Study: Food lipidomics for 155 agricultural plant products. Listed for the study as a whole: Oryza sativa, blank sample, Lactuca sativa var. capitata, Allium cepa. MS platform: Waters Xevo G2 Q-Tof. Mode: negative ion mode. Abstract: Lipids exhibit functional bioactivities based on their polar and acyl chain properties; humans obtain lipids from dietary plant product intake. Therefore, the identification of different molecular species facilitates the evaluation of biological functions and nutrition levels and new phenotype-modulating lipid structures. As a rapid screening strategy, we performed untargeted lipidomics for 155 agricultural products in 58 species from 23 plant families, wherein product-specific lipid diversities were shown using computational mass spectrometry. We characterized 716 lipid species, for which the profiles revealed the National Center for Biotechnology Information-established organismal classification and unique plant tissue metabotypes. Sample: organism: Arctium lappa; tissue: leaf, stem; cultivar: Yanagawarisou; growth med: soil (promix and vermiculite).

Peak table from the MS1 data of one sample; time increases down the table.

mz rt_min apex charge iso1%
137.009 5.10 2.2e2 - -
804.574 5.10 5.6e2 1 38
986.502 5.10 3.7e2 - -
983.536 5.10 2.0e2 - -
824.551 5.10 1.9e2 - -
109.040 5.11 5.7e2 - -
535.472 5.11 4.7e2 - -
697.480 5.11 3.4e2 - -
841.570 5.11 3.3e2 - -
657.586 5.11 2.0e2 - -
858.629 5.11 6.6e2 - -
951.511 5.11 5.7e2 - -
796.591 5.11 5.5e2 - -
860.636 5.11 4.8e2 - -
142.881 5.11 3.2e2 - -
843.602 5.11 2.2e2 - -
833.617 5.11 2.2e2 - -
820.578 5.12 3.8e2 - -
828.568 5.12 3.7e2 - -
896.618 5.12 3.5e2 - -
631.421 5.12 3.1e2 - -
888.666 5.12 3.0e2 - -
865.644 5.12 2.8e2 - -
638.506 5.12 2.6e2 - -
827.565 5.12 2.2e2 - -
631.434 5.12 2.2e2 - -
505.418 5.12 1.5e2 - -
856.624 5.12 1.5e2 - -
836.625 5.13 5.5e2 - -
599.529 5.13 5.4e2 - -
862.645 5.13 4.0e2 - -
628.481 5.13 2.0e2 - -
870.675 5.13 6.5e2 - -
600.523 5.13 3.0e2 - -
673.470 5.13 2.7e2 - -
886.572 5.13 2.6e2 - -
898.656 5.13 2.0e2 - -
952.524 5.14 3.0e2 - -
158.978 5.14 2.6e2 - -
142.885 5.14 1.9e2 - -
322.715 5.14 1.8e2 - -
669.437 5.14 3.5e2 - -
320.715 5.14 1.9e2 - -
812.568 5.15 4.1e2 - -
750.560 5.15 4.1e2 - -
736.620 5.16 2.1e2 - -
968.544 5.16 2.0e2 - -
1003.572 5.17 6.1e2 - -
982.533 5.17 4.1e2 - -
221.844 5.17 3.5e2 - -
199.805 5.17 3.3e2 - -
195.811 5.20 6.0e2 - -
1021.548 5.20 6.0e2 - -
998.562 5.20 3.3e2 - -
137.011 5.20 2.7e2 - -
1031.550 5.20 2.6e2 - -
1032.572 5.20 1.5e2 - -
197.809 5.23 5.1e2 - -
1425.981 5.23 3.1e2 - -
989.577 5.25 4.5e2 - -
1004.570 5.25 4.1e2 - -
1079.404 5.27 4.3e2 1 107
1071.382 5.27 3.3e2 - -
1007.563 5.27 2.7e2 - -
1084.404 5.27 2.3e2 - -
1060.584 5.27 1.9e2 - -
559.482 5.29 4.5e2 - -
160.839 5.29 1.8e2 - -
993.534 5.30 4.0e2 - -
1025.560 5.30 2.8e2 - -
1019.555 5.30 1.6e2 - -
1051.511 5.31 6.2e2 - -
796.583 5.31 6.1e2 - -
1003.539 5.31 5.0e2 - -
984.521 5.31 1.8e2 - -
968.524 5.33 6.1e2 - -
1009.545 5.33 4.5e2 - -
993.558 5.33 3.4e2 - -
769.578 5.33 3.0e2 - -
884.531 5.33 1.6e2 - -
106.040 5.34 4.5e2 - -
811.600 5.34 2.5e2 - -
814.561 5.34 1.6e2 - -
1015.535 5.36 5.4e2 1 65
784.577 5.36 3.4e2 - -
1035.580 5.36 3.2e2 - -
991.482 5.36 1.7e2 - -
1036.583 5.37 3.8e2 - -
803.559 5.37 2.9e2 - -
981.567 5.39 3.8e2 - -
1012.569 5.39 1.6e2 - -
1014.545 5.39 5.1e2 1 94
883.538 5.39 4.6e2 - -
672.475 5.39 3.8e2 1 40
826.681 5.39 1.9e2 - -
669.456 5.39 1.9e2 - -
320.711 5.39 1.6e2 - -
854.591 5.39 1.5e2 - -
491.484 5.40 6.8e2 - -
199.805 5.40 2.8e2 - -
708.517 5.40 2.3e2 - -
739.633 5.40 2.4e2 - -
769.587 5.40 2.2e2 - -
696.456 5.40 2.1e2 - -
797.592 5.41 3.6e2 - -
924.652 5.41 3.6e2 - -
764.574 5.41 2.8e2 - -
982.585 5.41 2.4e2 - -
800.543 5.41 1.9e2 - -
124.051 5.41 1.9e2 - -
707.503 5.41 6.2e2 - -
802.547 5.41 5.2e2 - -
137.007 5.41 3.1e2 - -
158.977 5.41 2.9e2 - -
975.728 5.42 5.2e2 - -
889.659 5.42 4.7e2 - -
868.607 5.42 4.3e2 1 88
941.549 5.42 4.0e2 - -
675.569 5.42 3.6e2 - -
874.696 5.42 2.5e2 - -
485.280 5.42 2.2e2 - -
492.495 5.42 3.8e2 - -
809.616 5.42 1.7e2 - -
693.456 5.42 5.7e2 - -
520.446 5.42 5.7e2 - -
734.567 5.42 5.1e2 - -
956.524 5.42 3.9e2 - -
106.041 5.42 2.1e2 - -
195.805 5.42 1.8e2 - -
685.610 5.42 1.8e2 - -
783.599 5.42 1.7e2 - -
796.582 5.43 5.6e2 - -
842.586 5.43 4.2e2 - -
802.605 5.43 3.7e2 - -
738.631 5.43 3.6e2 - -
755.615 5.43 3.3e2 - -
976.726 5.43 3.1e2 - -
803.553 5.43 2.6e2 - -
107.026 5.43 1.8e2 - -
194.080 5.43 1.6e2 - -
813.628 5.43 4.2e2 - -
708.509 5.43 3.5e2 - -
714.622 5.43 3.2e2 - -
1049.517 5.43 2.3e2 - -
826.580 5.44 3.8e2 - -
690.587 5.44 3.0e2 - -
856.606 5.44 2.2e2 - -
995.582 5.44 2.2e2 - -
735.565 5.44 4.8e2 - -
858.627 5.44 3.6e2 - -
670.458 5.44 3.1e2 - -
673.472 5.44 2.0e2 - -
725.608 5.44 5.7e2 - -
803.590 5.44 5.3e2 - -
684.604 5.44 4.8e2 - -
709.620 5.44 4.8e2 - -
751.629 5.44 3.0e2 - -
797.589 5.44 2.5e2 - -
843.599 5.44 2.3e2 - -
137.007 5.44 1.9e2 - -
989.520 5.44 1.7e2 - -
667.601 5.45 4.3e2 - -
804.568 5.45 3.8e2 - -
521.497 5.45 5.8e2 - -
996.585 5.45 2.5e2 - -
487.468 5.46 6.2e2 - -
672.460 5.46 5.7e2 - -
673.564 5.46 4.6e2 - -
698.581 5.46 3.0e2 - -
975.727 5.46 6.8e2 - -
637.527 5.46 6.6e2 - -
591.525 5.46 6.3e2 - -
478.439 5.46 5.6e2 - -
693.447 5.46 3.9e2 - -
623.473 5.46 3.0e2 - -
494.457 5.46 2.5e2 - -
705.591 5.46 2.5e2 - -
491.478 5.47 6.4e2 - -
726.617 5.47 3.5e2 - -
810.605 5.47 3.4e2 - -
783.585 5.47 3.0e2 - -
136.053 5.47 1.7e2 - -
409.406 5.48 6.4e2 - -
919.684 5.48 4.8e2 1 75
977.702 5.48 2.2e2 - -
793.435 5.48 2.1e2 - -
158.973 5.49 3.7e2 - -
570.525 5.49 2.2e2 - -
867.628 5.51 5.3e2 - -
896.552 5.51 2.1e2 - -
897.567 5.51 1.9e2 - -
1002.731 5.51 1.9e2 - -
996.564 5.52 4.4e2 - -
1453.008 5.52 3.8e2 1 61
1012.565 5.52 3.6e2 - -
195.809 5.52 3.6e2 - -
982.572 5.52 2.4e2 - -
221.843 5.52 2.0e2 - -
988.552 5.53 6.5e2 - -
1000.561 5.53 4.4e2 - -
